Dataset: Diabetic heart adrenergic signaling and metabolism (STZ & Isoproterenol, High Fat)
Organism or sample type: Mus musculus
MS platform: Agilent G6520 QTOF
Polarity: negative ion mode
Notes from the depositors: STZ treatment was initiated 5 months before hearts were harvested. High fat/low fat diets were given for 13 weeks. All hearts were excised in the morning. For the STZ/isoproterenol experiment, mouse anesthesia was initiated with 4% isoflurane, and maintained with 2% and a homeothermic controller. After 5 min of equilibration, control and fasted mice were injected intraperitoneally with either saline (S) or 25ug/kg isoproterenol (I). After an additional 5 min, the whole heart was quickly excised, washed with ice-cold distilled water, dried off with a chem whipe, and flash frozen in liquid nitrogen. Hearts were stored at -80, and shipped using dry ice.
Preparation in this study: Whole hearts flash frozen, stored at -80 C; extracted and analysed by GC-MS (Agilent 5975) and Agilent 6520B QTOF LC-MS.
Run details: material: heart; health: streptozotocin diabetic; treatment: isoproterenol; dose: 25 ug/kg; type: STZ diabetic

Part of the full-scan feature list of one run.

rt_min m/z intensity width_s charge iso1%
19.57 188.951 1.6e3 7 - -
19.57 455.042 9.8e2 6 - -
19.57 256.225 9.3e2 10 - -
19.59 134.906 2.4e3 6 - -
19.59 216.900 1.4e3 8 - -
19.59 664.095 1.2e3 10 1 35
19.59 1017.929 1.1e3 7 - -
19.59 156.932 9.3e2 11 - -
19.62 322.030 4.7e3 8 - -
19.62 731.066 3.0e3 8 1 27
19.62 420.977 1.2e3 9 - -
19.64 513.025 2.1e3 13 1 30
19.64 324.930 1.8e3 18 - -
19.64 747.038 1.4e3 8 - -
19.64 308.060 8.4e2 18 - -
19.66 386.018 2.2e3 11 - -
19.66 661.102 2.0e3 13 1 29
19.66 382.972 1.1e3 13 - -
19.66 673.056 1.0e3 12 - -
19.66 143.037 9.2e2 18 - -
19.67 236.010 4.9e3 10 - -
19.67 230.009 2.7e3 14 - -
19.67 478.964 1.6e3 8 - -
19.67 344.997 1.2e3 11 - -
19.67 935.151 1.1e3 6 1 43
19.67 236.976 1.0e3 27 - -
19.69 272.075 4.3e3 12 1 16
19.69 655.083 3.9e3 13 1 37
19.69 504.057 3.2e3 8 1 21
19.69 247.034 1.7e3 22 - -
19.69 338.034 1.5e3 10 - -
19.69 400.989 1.1e3 11 - -
19.71 354.027 1.4e3 11 - -
19.71 693.037 1.2e3 10 - -
19.71 380.971 8.9e2 9 - -
19.72 671.056 3.4e3 13 1 31
19.72 198.943 3.3e3 17 - -
19.72 171.057 1.5e3 9 - -
19.74 366.910 2.6e3 11 1 26
19.74 295.080 9.4e2 32 - -
19.74 197.947 9.3e2 12 - -
19.74 127.068 8.9e2 10 - -
19.75 258.908 3.2e3 65 - -
19.75 287.937 1.9e3 6 - -
19.75 270.926 1.5e3 9 - -
19.77 156.937 9.0e2 15 - -
19.80 455.078 3.4e3 10 1 27
19.80 233.912 2.8e3 12 - -
19.80 310.890 1.3e3 10 - -
19.80 983.965 1.3e3 243 - -
19.80 196.893 1.0e3 16 - -
19.80 348.899 9.8e2 9 - -
19.80 257.912 9.6e2 38 - -
19.82 292.877 2.1e3 16 - -
19.82 336.883 1.8e3 38 - -
19.82 643.093 1.6e3 12 1 30
19.82 364.873 1.3e3 10 - -
19.82 138.932 1.3e3 20 - -
19.82 116.951 8.5e2 16 - -
19.84 208.923 4.4e3 14 - -
19.84 210.919 1.9e3 14 - -
19.84 461.254 1.5e3 36 - -
19.84 214.903 1.3e3 15 - -
19.84 174.945 1.1e3 21 - -
19.84 312.892 8.8e2 19 - -
19.85 234.910 2.3e3 14 - -
19.85 59.010 8.8e2 9 - -
19.90 230.985 3.6e3 14 - -
19.92 251.117 1.4e3 11 - -
19.92 165.045 1.1e3 8 - -
19.95 304.046 3.8e3 10 1 27
19.95 513.023 1.1e3 12 - -
19.97 390.003 1.2e3 10 - -
19.97 527.985 1.2e3 12 - -
19.97 517.010 1.1e3 11 - -
19.97 280.223 1.0e3 100 - -
19.97 324.931 8.8e2 11 - -
19.99 365.004 2.3e3 10 - -
19.99 435.047 1.7e3 11 - -
19.99 449.013 9.0e2 14 - -
19.99 487.264 9.0e2 13 1 52
20.00 450.013 3.5e3 13 - -
20.00 421.966 1.6e3 12 - -
20.00 150.970 1.6e3 14 - -
20.00 701.078 1.4e3 11 - -
20.00 384.990 1.3e3 14 - -
20.00 730.090 1.2e3 11 - -
20.00 423.010 1.1e3 12 - -
20.00 657.939 1.0e3 10 - -
20.00 383.041 1.0e3 13 - -
20.02 579.966 4.6e3 10 1 33
20.02 561.954 3.9e3 10 1 28
20.02 419.969 3.2e3 11 - -
20.02 360.058 3.1e3 13 - -
20.02 428.032 2.9e3 10 - -
20.02 1040.144 1.4e3 9 1 37
20.02 653.115 1.4e3 10 1 32
20.02 509.977 1.3e3 11 - -
20.02 138.971 1.3e3 16 - -
20.02 254.020 1.3e3 7 - -
